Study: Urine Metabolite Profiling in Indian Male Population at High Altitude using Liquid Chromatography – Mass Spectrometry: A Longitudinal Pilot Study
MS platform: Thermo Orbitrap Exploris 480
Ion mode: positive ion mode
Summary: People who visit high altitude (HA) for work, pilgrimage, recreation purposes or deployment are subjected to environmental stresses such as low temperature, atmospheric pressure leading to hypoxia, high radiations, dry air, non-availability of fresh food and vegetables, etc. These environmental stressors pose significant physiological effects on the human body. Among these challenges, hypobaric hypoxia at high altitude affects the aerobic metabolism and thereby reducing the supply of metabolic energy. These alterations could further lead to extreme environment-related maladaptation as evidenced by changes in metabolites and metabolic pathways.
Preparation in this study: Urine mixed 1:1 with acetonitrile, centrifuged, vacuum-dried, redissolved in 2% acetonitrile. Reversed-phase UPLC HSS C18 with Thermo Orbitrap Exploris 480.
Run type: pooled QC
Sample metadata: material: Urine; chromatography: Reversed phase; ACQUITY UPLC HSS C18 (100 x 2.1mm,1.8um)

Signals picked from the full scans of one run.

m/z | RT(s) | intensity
311.1492 | 396 | 8.1e6
263.1280 | 396 | 7.0e6
474.1975 | 396 | 6.0e6
209.1538 | 396 | 6.0e6
316.1757 | 396 | 5.2e6
370.1688 | 396 | 5.1e6
229.1436 | 396 | 5.1e6
251.1644 | 396 | 5.0e6
153.1275 | 396 | 4.3e6
133.1013 | 396 | 4.3e6
245.1174 | 396 | 4.2e6
438.1977 | 396 | 4.0e6
426.2338 | 396 | 3.1e6
416.1556 | 396 | 3.1e6
389.2176 | 396 | 2.6e6
358.2228 | 397 | 2.0e7
245.1386 | 397 | 1.7e7
191.1068 | 397 | 1.3e7
487.1638 | 397 | 1.2e7
402.1764 | 397 | 1.1e7
365.1202 | 397 | 7.0e6
163.1118 | 397 | 5.7e6
350.1637 | 397 | 5.3e6
173.0962 | 397 | 3.6e6
430.2078 | 397 | 2.9e6
261.1123 | 397 | 2.8e6
198.1126 | 397 | 2.6e6
245.1539 | 397 | 2.4e6
295.1542 | 397 | 2.4e6
461.1660 | 398 | 2.2e7
209.1174 | 398 | 1.7e7
362.1636 | 398 | 1.3e7
249.1124 | 398 | 1.0e7
227.1280 | 398 | 9.8e6
292.1182 | 398 | 9.4e6
393.2389 | 398 | 9.2e6
237.1157 | 398 | 9.2e6
414.2491 | 398 | 8.0e6
346.1864 | 398 | 7.5e6
283.1543 | 398 | 6.6e6
164.0377 | 398 | 6.5e6
431.2028 | 398 | 5.9e6
418.2804 | 398 | 5.5e6
332.2070 | 398 | 5.2e6
181.1224 | 398 | 4.4e6
548.2712 | 398 | 4.3e6
251.1315 | 398 | 3.9e6
281.1749 | 398 | 3.7e6
145.1013 | 398 | 3.4e6
490.1923 | 398 | 3.3e6
233.1209 | 398 | 3.1e6
418.2077 | 398 | 2.8e6
315.1805 | 398 | 2.8e6
261.1487 | 398 | 2.7e6
307.1906 | 398 | 2.6e6
165.0547 | 398 | 2.4e6
427.1968 | 399 | 2.3e7
211.1330 | 399 | 1.6e7
306.1737 | 399 | 1.5e7
354.1762 | 399 | 1.2e7
319.1291 | 399 | 1.2e7
443.1554 | 399 | 1.1e7
468.2443 | 399 | 1.1e7
255.1593 | 399 | 1.1e7
586.2863 | 399 | 1.0e7
423.1655 | 399 | 1.0e7
356.1893 | 399 | 9.5e6
217.1589 | 399 | 9.1e6
339.1918 | 399 | 8.7e6
498.1975 | 399 | 8.1e6
398.2001 | 399 | 7.6e6
376.1871 | 399 | 7.3e6
492.1717 | 399 | 7.1e6
448.2546 | 399 | 6.9e6
219.1745 | 399 | 6.1e6
487.2286 | 399 | 5.8e6
466.2286 | 399 | 5.4e6
412.2335 | 399 | 5.0e6
396.1869 | 399 | 4.1e6
171.1381 | 399 | 3.9e6
275.1856 | 399 | 3.8e6
291.1263 | 399 | 3.8e6
341.2075 | 399 | 3.3e6
201.1639 | 399 | 2.9e6
241.1437 | 399 | 2.8e6
151.0754 | 399 | 2.8e6
201.1276 | 399 | 2.4e6
353.2326 | 399 | 2.4e6
451.2375 | 399 | 2.4e6
356.2436 | 400 | 1.9e7
476.1767 | 400 | 1.7e7
290.1787 | 400 | 9.9e6
334.2049 | 400 | 9.7e6
551.2242 | 400 | 7.7e6
283.1179 | 400 | 5.7e6
425.1448 | 400 | 5.5e6
416.1920 | 400 | 3.8e6
265.1063 | 400 | 3.2e6
330.1914 | 400 | 3.1e6
334.1687 | 400 | 2.7e6
